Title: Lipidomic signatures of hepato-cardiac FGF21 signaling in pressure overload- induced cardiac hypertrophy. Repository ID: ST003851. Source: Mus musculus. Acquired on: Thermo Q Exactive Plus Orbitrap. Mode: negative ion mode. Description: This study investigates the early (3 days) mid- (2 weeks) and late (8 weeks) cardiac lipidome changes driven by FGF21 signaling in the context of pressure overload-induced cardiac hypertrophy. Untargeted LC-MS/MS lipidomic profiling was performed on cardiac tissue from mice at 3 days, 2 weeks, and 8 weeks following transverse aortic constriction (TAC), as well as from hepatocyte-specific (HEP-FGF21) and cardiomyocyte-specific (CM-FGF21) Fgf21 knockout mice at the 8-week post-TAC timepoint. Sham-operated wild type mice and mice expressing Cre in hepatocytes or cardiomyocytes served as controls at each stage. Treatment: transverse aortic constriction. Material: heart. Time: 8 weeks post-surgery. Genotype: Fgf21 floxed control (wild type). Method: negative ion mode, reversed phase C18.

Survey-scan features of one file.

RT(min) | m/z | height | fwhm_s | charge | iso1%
13.15 | 383.0154 | 1.0e5 | 60 | - | -
13.15 | 583.0398 | 7.6e4 | 95 | - | -
13.15 | 675.0465 | 6.3e4 | 12 | - | -
13.15 | 621.0378 | 5.8e4 | 20 | - | -
13.18 | 797.6445 | 3.8e5 | 6 | - | -
13.18 | 971.6530 | 3.5e5 | 5 | 1 | 64
13.18 | 798.6475 | 3.2e5 | 5 | - | -
13.18 | 1006.6052 | 3.0e5 | 5 | 1 | 58
13.18 | 878.5017 | 1.8e5 | 4 | - | -
13.18 | 925.6630 | 1.7e5 | 5 | - | -
13.18 | 1005.6064 | 1.6e5 | 5 | - | -
13.18 | 830.6080 | 1.4e5 | 7 | - | -
13.18 | 822.6006 | 9.9e4 | 6 | - | -
13.18 | 171.0188 | 7.7e4 | 37 | - | -
13.18 | 349.0131 | 6.7e4 | 10 | - | -
13.18 | 515.0517 | 6.4e4 | 24 | - | -
13.18 | 531.0265 | 5.7e4 | 31 | - | -
13.20 | 839.6191 | 3.5e5 | 7 | 1 | 57
13.20 | 626.5477 | 3.5e5 | 5 | 1 | 34
13.20 | 899.6469 | 2.5e5 | 6 | 1 | 65
13.20 | 735.5809 | 2.4e5 | 5 | - | -
13.20 | 934.6550 | 2.0e5 | 6 | - | -
13.20 | 150.8882 | 1.9e5 | 12 | - | -
13.20 | 701.5842 | 1.5e5 | 10 | 1 | 63
13.20 | 723.5356 | 1.1e5 | 17 | - | -
13.20 | 1007.8971 | 1.0e5 | 8 | - | -
13.20 | 760.5830 | 9.2e4 | 11 | - | -
13.20 | 816.5644 | 8.1e4 | 11 | - | -
13.20 | 653.0448 | 6.3e4 | 5 | - | -
13.20 | 591.0477 | 6.1e4 | 31 | - | -
13.20 | 298.9961 | 6.0e4 | 23 | - | -
13.21 | 1141.8439 | 3.6e5 | 12 | 1 | 84
13.21 | 980.5895 | 3.1e5 | 6 | 1 | 94
13.21 | 598.5167 | 2.4e5 | 5 | 1 | 21
13.21 | 718.5751 | 1.2e5 | 16 | - | -
13.21 | 159.0551 | 1.1e5 | 23 | - | -
13.21 | 401.0059 | 1.0e5 | 84 | - | -
13.21 | 159.9776 | 9.5e4 | 18 | - | -
13.21 | 152.8853 | 8.2e4 | 16 | - | -
13.21 | 191.0816 | 8.1e4 | 11 | - | -
13.21 | 657.0566 | 8.0e4 | 24 | - | -
13.21 | 695.5045 | 7.0e4 | 27 | - | -
13.21 | 228.1348 | 6.9e4 | 8 | - | -
13.21 | 335.0137 | 6.0e4 | 7 | - | -
13.21 | 715.0613 | 6.0e4 | 7 | - | -
13.23 | 979.5911 | 2.0e5 | 6 | - | -
13.23 | 863.6864 | 1.4e5 | 4 | - | -
13.23 | 423.0081 | 9.3e4 | 31 | - | -
13.23 | 483.0448 | 7.9e4 | 7 | - | -
13.23 | 743.5950 | 7.8e4 | 9 | - | -
13.23 | 541.0506 | 6.9e4 | 34 | - | -
13.23 | 281.0054 | 6.6e4 | 23 | - | -
13.23 | 251.0110 | 5.8e4 | 12 | - | -
13.24 | 709.6468 | 1.8e5 | 12 | 1 | 46
13.24 | 844.6427 | 1.6e5 | 5 | 1 | 38
13.24 | 481.3326 | 1.1e5 | 14 | - | -
13.24 | 419.0329 | 1.1e5 | 33 | - | -
13.24 | 850.5611 | 7.7e4 | 37 | - | -
13.24 | 559.0216 | 7.3e4 | 9 | - | -
13.24 | 633.0371 | 7.1e4 | 40 | - | -
13.24 | 296.9969 | 6.8e4 | 12 | - | -
13.24 | 431.0158 | 6.7e4 | 23 | - | -
13.24 | 659.0355 | 6.7e4 | 24 | - | -
13.24 | 200.1032 | 5.8e4 | 4 | - | -
13.24 | 705.0573 | 5.8e4 | 6 | - | -
13.25 | 455.0142 | 7.3e4 | 24 | - | -
13.25 | 230.9877 | 7.3e4 | 15 | - | -
13.25 | 559.0410 | 6.9e4 | 72 | - | -
13.25 | 399.0102 | 6.7e4 | 32 | - | -
13.25 | 334.9972 | 6.6e4 | 13 | - | -
13.25 | 513.0189 | 6.3e4 | 36 | - | -
13.25 | 164.9957 | 6.1e4 | 83 | - | -
13.25 | 453.0183 | 5.7e4 | 37 | - | -
13.27 | 819.4124 | 2.1e5 | 3 | - | -
13.27 | 878.5925 | 1.3e5 | 29 | - | -
13.27 | 246.9997 | 1.1e5 | 122 | - | -
13.27 | 184.8576 | 1.1e5 | 10 | - | -
13.27 | 815.5624 | 1.0e5 | 14 | - | -
13.27 | 214.9930 | 9.9e4 | 24 | - | -
13.27 | 421.0118 | 6.7e4 | 24 | - | -
13.27 | 206.9878 | 6.2e4 | 89 | - | -
13.27 | 539.0348 | 5.9e4 | 9 | - | -
13.28 | 210.8478 | 2.5e5 | 10 | - | -
13.28 | 877.6297 | 2.0e5 | 7 | 1 | 50
13.28 | 176.8584 | 1.8e5 | 6 | - | -
13.28 | 883.6922 | 1.4e5 | 5 | - | -
13.28 | 174.9550 | 1.2e5 | 318 | - | -
13.28 | 212.9971 | 9.0e4 | 9 | - | -
13.28 | 625.0498 | 8.7e4 | 34 | - | -
13.28 | 363.0294 | 8.2e4 | 7 | - | -
13.28 | 611.0342 | 7.8e4 | 125 | - | -
13.28 | 429.0370 | 7.5e4 | 51 | - | -
13.28 | 289.0116 | 6.3e4 | 35 | - | -
13.28 | 194.9877 | 6.2e4 | 4 | - | -
13.28 | 243.9057 | 6.0e4 | 4 | - | -
13.30 | 854.5019 | 1.1e5 | 3 | - | -
13.30 | 903.5062 | 9.2e4 | 3 | - | -
13.30 | 307.0023 | 7.1e4 | 58 | - | -
13.30 | 257.0050 | 7.0e4 | 59 | - | -
13.30 | 367.0040 | 7.0e4 | 5 | - | -
13.30 | 274.9958 | 6.8e4 | 32 | - | -
13.30 | 597.0556 | 6.2e4 | 13 | - | -
13.30 | 255.0260 | 5.8e4 | 20 | - | -
13.30 | 353.0047 | 5.8e4 | 20 | - | -
13.31 | 806.6079 | 3.8e5 | 4 | 1 | 53
13.31 | 872.6177 | 2.4e5 | 4 | 1 | 59
13.31 | 769.6233 | 1.2e5 | 3 | - | -
13.31 | 405.0171 | 1.1e5 | 66 | - | -
13.31 | 368.9995 | 7.2e4 | 57 | - | -
13.31 | 397.0310 | 7.0e4 | 75 | - | -
13.31 | 870.6238 | 6.2e4 | 5 | 1 | 81
13.31 | 577.0490 | 5.8e4 | 12 | - | -
13.32 | 816.5923 | 2.2e5 | 4 | 1 | 57
13.32 | 797.6450 | 1.1e5 | 4 | - | -
13.32 | 643.0408 | 8.6e4 | 21 | - | -
13.32 | 641.0441 | 7.9e4 | 11 | - | -
13.32 | 463.0226 | 7.1e4 | 21 | - | -
13.32 | 358.9958 | 5.9e4 | 12 | - | -
13.33 | 936.6710 | 8.8e4 | 5 | - | -
13.33 | 743.6096 | 8.7e4 | 6 | - | -
13.33 | 1007.6070 | 7.2e4 | 6 | - | -
13.36 | 1187.7521 | 8.0e4 | 11 | - | -
13.36 | 363.0093 | 5.7e4 | 19 | - | -
13.38 | 752.5507 | 3.7e5 | 4 | - | -
13.38 | 664.5891 | 3.6e5 | 4 | - | -
13.38 | 242.8232 | 1.8e5 | 16 | - | -
13.38 | 333.8565 | 1.4e5 | 15 | - | -
13.38 | 910.6556 | 1.3e5 | 5 | 1 | 65
13.38 | 782.6081 | 9.1e4 | 4 | - | -
13.38 | 391.0021 | 8.0e4 | 20 | - | -
13.38 | 321.0179 | 6.1e4 | 12 | - | -
13.40 | 243.8240 | 3.2e5 | 15 | - | -
13.40 | 240.8249 | 2.8e5 | 15 | - | -
13.40 | 217.8776 | 2.8e5 | 10 | - | -
13.40 | 336.8562 | 2.4e5 | 15 | - | -
13.40 | 171.8842 | 1.6e5 | 10 | - | -
13.40 | 330.8575 | 1.2e5 | 16 | - | -
13.40 | 161.9124 | 1.2e5 | 11 | - | -
13.40 | 197.8513 | 5.7e4 | 8 | - | -
13.41 | 242.9056 | 3.2e5 | 16 | - | -
13.41 | 804.5926 | 2.8e5 | 3 | - | -
13.41 | 248.8256 | 2.1e5 | 7 | - | -
13.41 | 201.8581 | 2.0e5 | 16 | - | -
13.41 | 176.8583 | 1.8e5 | 17 | - | -
13.41 | 334.8554 | 1.7e5 | 15 | - | -
13.41 | 205.8770 | 1.5e5 | 8 | - | -
13.41 | 726.5807 | 1.1e5 | 10 | - | -
13.41 | 208.8484 | 1.1e5 | 20 | - | -
13.41 | 216.8531 | 7.0e4 | 15 | - | -
13.41 | 304.8661 | 6.7e4 | 5 | - | -
13.41 | 222.9994 | 6.5e4 | 157 | - | -
13.41 | 353.2162 | 6.2e4 | 25 | - | -
13.43 | 942.6350 | 3.8e5 | 4 | - | -
13.43 | 798.6028 | 3.8e5 | 5 | 1 | 50
13.43 | 533.0425 | 7.9e4 | 79 | - | -
13.43 | 742.5764 | 7.9e4 | 8 | - | -
13.43 | 190.8583 | 7.5e4 | 12 | - | -
13.43 | 527.0349 | 6.2e4 | 83 | - | -
13.43 | 435.0278 | 6.2e4 | 8 | - | -
13.43 | 301.0117 | 6.1e4 | 70 | - | -
13.43 | 449.0235 | 6.0e4 | 11 | - | -
13.45 | 805.5837 | 2.4e5 | 3 | - | -
13.45 | 912.6714 | 2.2e5 | 6 | 1 | 55
13.45 | 369.0360 | 8.4e4 | 60 | - | -
13.45 | 601.0309 | 6.1e4 | 31 | - | -
13.47 | 886.6553 | 3.9e5 | 8 | 1 | 65
13.47 | 1383.8733 | 2.5e5 | 3 | 1 | 70
13.47 | 850.6670 | 1.6e5 | 5 | - | -
13.47 | 212.9972 | 7.0e4 | 16 | - | -
13.47 | 336.9932 | 5.7e4 | 6 | - | -
13.49 | 848.6187 | 3.5e5 | 4 | 1 | 47
13.49 | 778.5663 | 3.3e5 | 3 | 1 | 64
13.49 | 246.8948 | 9.2e4 | 12 | - | -
13.49 | 219.8748 | 7.2e4 | 10 | - | -
13.49 | 827.5990 | 6.3e4 | 7 | - | -
13.49 | 485.0245 | 6.1e4 | 29 | - | -
13.50 | 247.8921 | 3.0e5 | 11 | - | -
13.50 | 199.8501 | 1.9e5 | 16 | - | -
13.50 | 249.8919 | 9.0e4 | 11 | - | -
13.50 | 218.8772 | 8.6e4 | 18 | - | -
13.50 | 577.0318 | 7.9e4 | 74 | - | -
13.50 | 224.9951 | 6.4e4 | 39 | - | -
13.51 | 413.0258 | 7.4e4 | 43 | - | -
13.51 | 653.0447 | 6.5e4 | 20 | - | -
13.53 | 220.9837 | 6.7e4 | 106 | - | -
13.54 | 993.6072 | 1.3e5 | 6 | - | -
13.54 | 713.6212 | 1.1e5 | 10 | 1 | 60
13.54 | 226.9943 | 8.4e4 | 126 | - | -
13.54 | 190.0864 | 5.7e4 | 13 | - | -
13.56 | 785.6582 | 3.2e5 | 5 | 1 | 68
13.56 | 913.6632 | 2.3e5 | 4 | 1 | 53
13.56 | 1142.8472 | 2.3e5 | 8 | 1 | 56
13.56 | 994.6063 | 2.3e5 | 6 | 1 | 87
13.56 | 877.7027 | 2.2e5 | 5 | 1 | 44
13.56 | 785.6441 | 1.8e5 | 7 | - | -
13.56 | 823.6249 | 8.9e4 | 4 | - | -
13.56 | 1046.8631 | 8.4e4 | 8 | - | -
13.56 | 477.0378 | 7.9e4 | 26 | - | -
13.56 | 166.8900 | 7.6e4 | 15 | - | -
13.56 | 609.0382 | 7.5e4 | 22 | - | -
13.56 | 431.0161 | 7.4e4 | 64 | - | -
13.56 | 271.0011 | 7.4e4 | 12 | - | -
13.56 | 581.0442 | 6.9e4 | 8 | - | -
13.56 | 551.0335 | 6.9e4 | 42 | - | -
13.56 | 493.0496 | 6.9e4 | 23 | - | -
13.56 | 581.0235 | 6.6e4 | 10 | - | -
13.56 | 623.0539 | 6.6e4 | 9 | - | -
13.56 | 230.9877 | 6.3e4 | 17 | - | -
13.56 | 224.9955 | 6.3e4 | 74 | - | -
13.56 | 531.0096 | 6.2e4 | 9 | - | -
13.56 | 559.0215 | 6.1e4 | 16 | - | -
13.56 | 515.0517 | 5.8e4 | 6 | - | -
13.56 | 275.1405 | 5.8e4 | 6 | - | -
13.56 | 214.0979 | 5.7e4 | 12 | - | -
13.57 | 637.5895 | 3.7e5 | 8 | 1 | 41
13.57 | 824.6171 | 1.5e5 | 7 | 1 | 67
13.57 | 840.6232 | 8.0e4 | 8 | - | -
13.57 | 483.0089 | 7.5e4 | 32 | - | -
13.57 | 764.6072 | 7.1e4 | 9 | - | -
13.57 | 539.0347 | 5.9e4 | 16 | - | -
13.58 | 856.6234 | 3.5e5 | 4 | 1 | 58
13.58 | 597.0186 | 5.7e4 | 65 | - | -
13.60 | 798.6030 | 3.2e5 | 4 | 1 | 40
13.60 | 652.5891 | 3.2e5 | 4 | - | -
13.60 | 654.5799 | 1.3e5 | 10 | - | -
13.60 | 874.6540 | 1.2e5 | 9 | 1 | 56
13.60 | 415.0215 | 7.9e4 | 101 | - | -
13.63 | 860.6185 | 1.6e5 | 4 | - | -
13.63 | 751.5672 | 6.6e4 | 8 | - | -
13.63 | 216.8532 | 6.5e4 | 13 | - | -
13.64 | 1024.7388 | 1.4e5 | 4 | 1 | 61
13.64 | 330.8576 | 1.2e5 | 15 | - | -
13.65 | 199.8501 | 2.6e5 | 7 | - | -
13.65 | 727.6215 | 1.0e5 | 5 | - | -
13.65 | 365.0045 | 5.7e4 | 18 | - | -
13.67 | 710.6309 | 2.3e5 | 4 | 1 | 49
13.67 | 336.8563 | 2.2e5 | 16 | - | -
13.67 | 334.8556 | 1.6e5 | 15 | - | -
13.67 | 335.8567 | 1.1e5 | 16 | - | -
13.67 | 197.9056 | 7.0e4 | 11 | - | -
13.67 | 1050.7540 | 6.5e4 | 11 | - | -
13.67 | 247.8988 | 6.3e4 | 13 | - | -
13.67 | 180.8893 | 6.1e4 | 32 | - | -
13.68 | 217.8776 | 3.6e5 | 13 | - | -
13.68 | 240.8250 | 2.8e5 | 16 | - | -
13.68 | 820.6449 | 1.9e5 | 8 | 1 | 57
13.68 | 695.5951 | 1.2e5 | 4 | - | -
13.68 | 249.8919 | 1.0e5 | 13 | - | -
13.68 | 195.8543 | 9.0e4 | 11 | - | -
13.68 | 173.8813 | 7.7e4 | 13 | - | -
13.68 | 200.8504 | 5.9e4 | 11 | - | -
13.68 | 381.0198 | 5.9e4 | 5 | - | -
13.70 | 248.8256 | 1.9e5 | 15 | - | -
13.70 | 786.6024 | 1.4e5 | 5 | 1 | 42
13.70 | 218.8772 | 1.4e5 | 19 | - | -
13.70 | 246.8948 | 1.2e5 | 13 | - | -
13.70 | 338.8580 | 1.0e5 | 16 | - | -
13.70 | 159.9776 | 6.8e4 | 91 | - | -
13.72 | 171.8842 | 2.5e5 | 13 | - | -
13.72 | 333.8566 | 1.7e5 | 16 | - | -
13.72 | 201.8582 | 1.6e5 | 16 | - | -
13.72 | 808.6241 | 1.2e5 | 3 | - | -
13.72 | 190.8583 | 1.2e5 | 11 | - | -
13.73 | 684.6154 | 2.6e5 | 6 | 1 | 40
13.73 | 219.8747 | 1.3e5 | 12 | - | -
13.73 | 701.6061 | 1.3e5 | 4 | - | -
13.74 | 859.6640 | 3.4e5 | 3 | 1 | 44
13.74 | 244.8228 | 3.2e5 | 15 | - | -
13.74 | 956.6514 | 1.6e5 | 4 | - | -
13.74 | 197.8513 | 1.0e5 | 11 | - | -
13.74 | 846.6601 | 1.0e5 | 9 | - | -
13.74 | 212.9973 | 8.0e4 | 18 | - | -
13.76 | 874.6999 | 3.3e5 | 4 | 1 | 51
13.76 | 832.6250 | 1.3e5 | 5 | - | -
13.76 | 833.6279 | 1.2e5 | 4 | - | -
13.76 | 891.6904 | 1.2e5 | 3 | - | -
13.76 | 192.8554 | 8.3e4 | 12 | - | -
13.77 | 1055.7334 | 7.9e4 | 3 | - | -
13.78 | 806.6081 | 3.1e5 | 4 | 1 | 49
13.78 | 792.5826 | 2.1e5 | 3 | 1 | 55
13.78 | 1018.7427 | 1.8e5 | 3 | 1 | 76
13.78 | 893.6679 | 1.7e5 | 3 | 1 | 79
13.78 | 668.5764 | 1.5e5 | 3 | - | -
13.78 | 176.8583 | 1.4e5 | 9 | - | -
13.78 | 245.9031 | 1.3e5 | 14 | - | -
13.78 | 962.6869 | 1.2e5 | 4 | 1 | 60
13.78 | 900.6710 | 1.0e5 | 6 | 1 | 58
13.78 | 389.0061 | 7.1e4 | 35 | - | -
13.78 | 661.0315 | 5.9e4 | 7 | - | -
13.79 | 199.8502 | 2.1e5 | 9 | - | -
13.79 | 836.6182 | 1.5e5 | 4 | 1 | 65
13.79 | 197.8071 | 8.0e4 | 11 | - | -
13.79 | 449.0237 | 6.1e4 | 10 | - | -
13.79 | 271.0211 | 6.0e4 | 13 | - | -
13.79 | 177.9075 | 5.8e4 | 13 | - | -
13.81 | 541.0309 | 6.0e4 | 14 | - | -
13.82 | 885.7076 | 2.2e5 | 4 | 1 | 53
13.83 | 840.6233 | 9.8e4 | 9 | - | -
13.83 | 889.6743 | 9.8e4 | 12 | - | -
13.83 | 399.0104 | 7.2e4 | 10 | - | -
13.83 | 575.0532 | 6.5e4 | 75 | - | -
13.83 | 381.0198 | 6.1e4 | 27 | - | -
13.83 | 567.0283 | 5.9e4 | 32 | - | -
13.83 | 367.0203 | 5.8e4 | 36 | - | -
13.85 | 799.6740 | 3.1e5 | 6 | 1 | 49
13.85 | 1008.6222 | 2.5e5 | 7 | 1 | 61
13.85 | 927.6794 | 2.1e5 | 7 | 1 | 55
13.85 | 742.6324 | 1.5e5 | 7 | 1 | 44
13.85 | 746.6143 | 1.4e5 | 8 | 1 | 58
13.85 | 746.6116 | 1.4e5 | 14 | 1 | 60
13.85 | 758.6075 | 1.3e5 | 7 | 1 | 44
13.85 | 1007.6226 | 1.3e5 | 7 | - | -
13.85 | 473.2828 | 1.2e5 | 7 | - | -
13.85 | 695.5042 | 7.9e4 | 9 | - | -
13.85 | 159.0844 | 7.4e4 | 25 | - | -
13.85 | 1139.8784 | 7.0e4 | 6 | 1 | 77
13.85 | 599.5203 | 6.6e4 | 11 | - | -
13.85 | 433.0487 | 5.9e4 | 5 | - | -
13.85 | 169.0070 | 5.8e4 | 53 | - | -
13.85 | 284.9971 | 5.8e4 | 39 | - | -
13.86 | 725.6422 | 1.7e5 | 6 | - | -
13.86 | 862.6548 | 1.6e5 | 4 | - | -
13.86 | 800.6651 | 1.5e5 | 5 | - | -
13.86 | 627.5516 | 9.1e4 | 8 | - | -
13.86 | 1044.8573 | 6.2e4 | 4 | - | -
13.86 | 607.0407 | 5.7e4 | 6 | - | -
13.87 | 808.6238 | 2.0e5 | 5 | 1 | 45
13.87 | 799.6594 | 1.7e5 | 8 | - | -
13.87 | 581.0070 | 5.9e4 | 5 | - | -
13.87 | 279.0064 | 5.8e4 | 65 | - | -
13.89 | 782.6076 | 2.0e5 | 4 | 1 | 57
13.89 | 210.8478 | 1.8e5 | 6 | - | -
13.89 | 1100.7697 | 1.5e5 | 4 | 1 | 69
13.89 | 335.0139 | 6.6e4 | 26 | - | -
13.90 | 874.6341 | 2.9e5 | 4 | 1 | 61
13.90 | 749.5885 | 1.9e5 | 3 | - | -
13.90 | 176.8583 | 1.5e5 | 9 | - | -
13.90 | 295.0013 | 6.0e4 | 84 | - | -
13.90 | 427.0212 | 6.0e4 | 4 | - | -
13.90 | 299.1491 | 6.0e4 | 17 | - | -
13.92 | 1000.7386 | 1.5e5 | 6 | 1 | 79
13.92 | 180.9883 | 1.1e5 | 120 | - | -
13.93 | 888.6711 | 2.0e5 | 12 | - | -
13.93 | 212.9973 | 9.0e4 | 24 | - | -
13.93 | 182.9864 | 7.9e4 | 61 | - | -
13.93 | 403.0215 | 7.5e4 | 40 | - | -
13.93 | 166.8900 | 5.7e4 | 20 | - | -
13.95 | 1026.7543 | 1.3e5 | 5 | 1 | 59
13.95 | 230.9880 | 5.9e4 | 13 | - | -
13.96 | 233.9303 | 1.2e5 | 27 | - | -
13.97 | 199.8501 | 2.4e5 | 10 | - | -
13.97 | 698.6310 | 1.5e5 | 5 | - | -
13.97 | 162.9976 | 8.6e4 | 45 | - | -
13.97 | 821.4963 | 8.3e4 | 3 | - | -
13.97 | 938.6865 | 8.1e4 | 6 | 1 | 68
13.97 | 202.9929 | 7.8e4 | 27 | - | -
13.97 | 176.9970 | 7.7e4 | 97 | - | -
13.97 | 235.9305 | 7.3e4 | 88 | - | -
13.97 | 356.9994 | 7.0e4 | 103 | - | -
13.97 | 627.0288 | 5.8e4 | 61 | - | -
13.97 | 687.0294 | 5.7e4 | 6 | - | -
13.98 | 1007.7333 | 3.1e5 | 4 | 1 | 59
13.98 | 291.0074 | 1.2e5 | 48 | - | -
13.98 | 784.6234 | 6.4e4 | 4 | - | -
13.98 | 177.8879 | 6.3e4 | 11 | - | -
13.99 | 826.6340 | 1.4e5 | 5 | 1 | 56
13.99 | 620.6007 | 1.3e5 | 3 | - | -
13.99 | 1011.8720 | 1.0e5 | 4 | 1 | 84
13.99 | 795.4804 | 1.0e5 | 3 | - | -
13.99 | 543.0466 | 7.7e4 | 40 | - | -
13.99 | 581.0439 | 5.8e4 | 14 | - | -
14.01 | 1077.7728 | 1.5e5 | 3 | - | -
14.01 | 1076.7699 | 1.2e5 | 5 | - | -
14.01 | 289.0117 | 7.8e4 | 52 | - | -
14.01 | 421.0119 | 6.4e4 | 28 | - | -
14.01 | 160.9726 | 5.9e4 | 45 | - | -
14.02 | 800.6187 | 3.2e5 | 5 | 1 | 38
14.02 | 970.6665 | 2.6e5 | 3 | 1 | 60
14.02 | 230.9312 | 1.1e5 | 71 | - | -
14.02 | 847.6639 | 7.9e4 | 3 | - | -
14.03 | 381.2325 | 5.7e4 | 19 | - | -
14.06 | 914.6874 | 3.3e5 | 6 | 1 | 61
14.06 | 1052.7707 | 2.7e5 | 5 | 1 | 75
14.06 | 485.0248 | 6.2e4 | 72 | - | -
14.08 | 806.5984 | 3.2e5 | 4 | 1 | 52
14.08 | 206.9417 | 2.9e5 | 86 | - | -
14.08 | 200.9392 | 2.9e5 | 62 | - | -
14.08 | 199.8501 | 2.7e5 | 4 | - | -
14.08 | 862.7116 | 2.6e5 | 6 | 1 | 26
14.08 | 210.8478 | 1.7e5 | 4 | - | -
14.08 | 1057.7492 | 1.2e5 | 5 | 1 | 73
14.08 | 232.9295 | 6.9e4 | 82 | - | -
14.08 | 255.0261 | 6.4e4 | 53 | - | -
14.08 | 541.0310 | 6.1e4 | 20 | - | -
14.09 | 857.6763 | 7.5e4 | 17 | - | -
14.09 | 607.0593 | 6.0e4 | 6 | - | -
14.11 | 230.9881 | 7.1e4 | 6 | - | -
14.12 | 242.8234 | 2.2e5 | 55 | - | -
14.13 | 240.8250 | 3.6e5 | 56 | - | -
14.13 | 199.8502 | 3.2e5 | 8 | - | -
